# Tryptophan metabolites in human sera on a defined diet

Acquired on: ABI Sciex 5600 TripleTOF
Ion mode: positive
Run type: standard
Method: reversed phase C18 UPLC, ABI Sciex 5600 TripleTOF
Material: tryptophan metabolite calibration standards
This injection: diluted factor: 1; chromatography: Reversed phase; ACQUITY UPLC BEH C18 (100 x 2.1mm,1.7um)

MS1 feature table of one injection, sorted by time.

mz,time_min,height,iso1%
172.188,12.54,8.8e2,-
126.973,12.54,5.8e2,-
173.097,12.54,4.6e2,-
305.194,12.54,4.1e2,-
226.207,12.54,3.3e2,-
277.211,12.61,3.2e2,-
349.034,12.69,1.5e3,-
351.031,12.69,1.5e3,-
329.047,12.69,1.1e3,-
327.049,12.69,1.1e3,-
251.030,12.69,7.2e2,-
353.030,12.69,6.8e2,-
331.043,12.69,4.6e2,-
253.028,12.69,4.3e2,-
175.011,12.69,3.4e2,-
181.141,12.84,2.9e2,-
213.171,12.84,2.5e2,-
195.158,12.84,2.4e2,-
356.397,12.92,1.0e3,-
163.128,13.03,1.0e3,-
278.242,13.03,3.5e2,-
239.188,13.03,3.4e2,-
453.226,13.07,1.6e3,-
439.258,13.07,4.8e2,-
235.196,13.11,2.6e2,-
195.123,13.15,2.8e3,23
167.088,13.15,2.4e3,-
249.212,13.15,1.1e3,-
250.208,13.15,1.1e3,-
335.167,13.15,7.5e2,24
391.334,13.15,7.2e2,-
291.194,13.15,6.3e2,-
168.092,13.15,6.3e2,-
227.226,13.15,3.9e2,-
307.190,13.15,3.2e2,-
279.127,13.15,2.4e2,-
111.126,13.19,2.6e2,-
326.419,13.23,9.8e2,-
459.239,13.23,4.5e2,-
437.251,13.34,1.5e3,-
391.334,13.34,1.2e3,28
414.324,13.34,9.3e2,-
223.138,13.34,7.3e2,-
415.266,13.34,6.7e2,-
251.194,13.34,6.6e2,-
261.163,13.34,4.6e2,-
149.074,13.34,3.3e2,-
275.195,13.61,9.9e2,-
211.135,13.61,6.7e2,-
253.210,13.61,6.3e2,-
437.250,13.61,6.3e2,-
261.169,13.61,5.6e2,-
241.206,13.61,3.0e2,-
223.195,13.65,5.4e2,-
207.197,13.65,3.7e2,-
199.118,13.65,2.5e2,-
200.223,13.69,4.0e2,-
255.225,13.69,3.0e2,-
299.255,13.72,6.4e2,-
234.119,13.72,3.2e2,-
277.211,13.72,2.9e2,-
261.162,13.72,2.9e2,-
265.131,13.72,2.7e2,-
385.230,13.72,2.5e2,-
373.320,13.72,2.4e2,-
237.213,13.84,4.1e2,-
265.209,13.88,2.6e2,-
211.134,13.95,2.9e2,-
204.161,13.99,8.3e2,-
436.399,13.99,4.3e2,-
393.345,13.99,3.8e2,-
69.999,13.99,3.7e2,-
84.003,13.99,3.1e2,-
163.129,13.99,2.8e2,-
299.197,13.99,2.8e2,-
235.195,14.07,8.5e2,-
249.213,14.07,6.1e2,-
293.244,14.07,5.0e2,-
253.246,14.07,3.9e2,-
339.256,14.07,3.7e2,-
119.096,14.07,2.8e2,-
371.209,14.07,2.5e2,-
277.212,14.18,2.4e3,-
262.175,14.18,9.0e2,-
261.170,14.18,8.1e2,-
161.112,14.18,7.2e2,-
349.229,14.18,4.2e2,-
239.117,14.18,4.0e2,-
385.358,14.18,3.9e2,-
371.148,14.18,3.8e2,31
341.135,14.18,3.7e2,-
363.122,14.18,3.0e2,-
315.217,14.18,2.8e2,-
355.330,14.18,2.7e2,-
411.392,14.18,2.6e2,-
113.143,14.18,2.5e2,-
253.173,14.18,2.4e2,-
365.182,14.22,4.1e3,33
269.241,14.22,1.5e3,-
250.207,14.22,8.7e2,-
163.092,14.22,7.6e2,-
279.192,14.22,7.5e2,17
305.194,14.22,7.0e2,-
228.222,14.22,4.7e2,-
419.370,14.22,3.7e2,-
90.514,14.22,3.5e2,-
55.012,14.22,3.3e2,-
213.135,14.22,2.7e2,-
281.205,14.22,2.5e2,-
136.075,14.22,2.4e2,-
413.319,14.26,6.1e3,39
122.108,14.26,2.8e3,15
391.334,14.26,2.5e3,32
357.306,14.26,1.9e3,-
401.338,14.26,1.5e3,-
313.274,14.26,1.3e3,-
124.976,14.26,1.2e3,-
124.098,14.26,1.1e3,-
108.090,14.26,1.0e3,11
98.969,14.26,9.5e2,-
217.129,14.26,8.7e2,-
173.097,14.26,8.6e2,-
186.078,14.26,8.6e2,18
441.354,14.26,8.3e2,29
126.973,14.26,6.4e2,-
410.314,14.26,6.2e2,-
115.974,14.26,5.3e2,-
114.101,14.26,5.1e2,-
100.965,14.26,4.9e2,-
429.295,14.26,4.8e2,-
136.125,14.26,4.8e2,-
150.143,14.26,4.6e2,-
455.386,14.26,4.4e2,-
143.973,14.26,4.3e2,-
236.196,14.26,4.1e2,-
99.977,14.26,4.0e2,-
295.187,14.26,3.9e2,20
335.261,14.26,3.5e2,-
242.312,14.26,3.4e2,-
367.346,14.26,3.4e2,41
351.346,14.26,3.2e2,-
235.159,14.26,3.2e2,-
489.424,14.26,3.2e2,-
215.151,14.26,3.1e2,-
97.962,14.26,3.1e2,-
234.119,14.26,3.1e2,-
220.137,14.26,3.1e2,-
255.226,14.26,3.1e2,-
409.271,14.26,3.0e2,-
194.141,14.26,3.0e2,-
130.062,14.26,2.9e2,-
178.178,14.26,2.8e2,-
118.097,14.26,2.8e2,-
251.210,14.26,2.8e2,-
218.133,14.26,2.7e2,-
273.199,14.26,2.6e2,-
227.228,14.26,2.5e2,-
221.178,14.26,2.5e2,-
367.218,14.26,2.5e2,-
461.391,14.26,2.5e2,-
140.001,14.26,2.4e2,-
56.053,14.30,2.5e3,-
67.033,14.30,1.2e3,-
489.405,14.30,7.2e2,-
52.021,14.30,6.6e2,-
55.045,14.30,5.8e2,-
484.447,14.30,2.7e2,-
335.167,14.34,1.1e4,-
336.171,14.34,4.7e3,30
313.182,14.34,3.7e3,-
205.109,14.34,2.9e3,24
149.038,14.34,2.4e3,17
351.143,14.34,1.7e3,-
421.288,14.34,1.7e3,-
91.062,14.34,1.3e3,-
321.279,14.34,5.4e2,-
359.252,14.34,4.5e2,-
353.278,14.34,3.6e2,-
219.199,14.38,2.3e3,25
291.264,14.41,5.5e2,-
301.178,14.53,3.7e3,19
392.339,14.68,8.7e2,-
441.353,14.68,7.6e2,-
257.278,14.68,5.9e2,-
436.400,14.68,5.7e2,46
429.299,14.68,3.7e2,-
395.269,14.68,3.6e2,-
354.237,14.68,2.7e2,-
219.199,14.84,9.7e2,-
220.205,14.84,3.3e2,-
311.220,14.84,3.1e2,-
283.259,14.95,9.3e2,-
239.118,14.95,3.0e2,-
163.128,14.99,4.8e2,-
429.299,14.99,2.8e2,-
250.207,15.07,6.6e2,-
205.108,15.07,3.8e2,-
415.324,15.10,3.4e2,-
392.338,15.18,5.5e2,-
321.281,15.18,3.2e2,-
